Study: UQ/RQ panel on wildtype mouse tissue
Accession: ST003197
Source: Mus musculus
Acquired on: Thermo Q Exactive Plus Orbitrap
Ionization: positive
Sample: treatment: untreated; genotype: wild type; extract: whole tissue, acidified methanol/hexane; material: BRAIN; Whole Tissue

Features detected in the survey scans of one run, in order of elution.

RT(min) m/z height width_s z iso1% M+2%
0.18 796.032 3.3e4 17 - - -
0.18 823.481 2.0e4 2 - - -
0.18 886.551 4.7e4 20 - - -
0.18 828.551 3.3e4 2 - - -
0.18 894.489 2.1e4 2 - - -
0.18 789.016 2.0e4 1 - - -
0.19 876.518 6.8e4 7 - - -
0.19 803.548 3.8e4 8 - - -
0.19 850.493 2.6e4 1 - - -
0.19 929.770 2.5e4 1 - - -
0.19 731.714 2.2e4 1 - - -
0.19 855.576 4.6e4 4 - - -
0.19 861.514 4.2e4 16 - - -
0.19 822.480 3.2e4 7 - - -
0.19 844.530 3.1e4 3 1 61 -
0.19 800.523 4.5e4 6 - - -
0.19 866.470 2.1e4 2 - - -
0.20 600.503 3.1e4 19 - - -
0.20 883.514 2.6e4 1 - - -
0.20 824.472 2.1e4 2 - - -
0.21 768.928 2.4e4 1 - - -
0.21 820.585 4.4e4 2 - - -
0.21 875.498 2.1e4 7 - - -
0.22 911.551 3.0e4 16 - - -
0.22 878.548 2.9e4 1 - - -
0.22 830.521 7.4e4 1 - - -
0.22 890.444 3.2e4 2 - - -
0.23 831.502 4.3e4 1 - - -
0.23 773.578 2.5e4 1 - - -
0.23 856.526 5.3e4 2 - - -
0.23 844.524 3.3e4 1 - - -
0.23 863.499 2.1e4 1 - - -
0.24 848.480 2.4e4 3 - - -
0.24 828.540 3.6e4 8 - - -
0.24 801.545 2.2e4 6 - - -
0.24 641.366 2.3e4 3 - - -
0.24 849.475 2.0e4 1 - - -
0.25 942.480 2.5e4 8 - - -
0.25 831.516 5.4e4 1 - - -
0.26 855.564 4.2e4 5 - - -
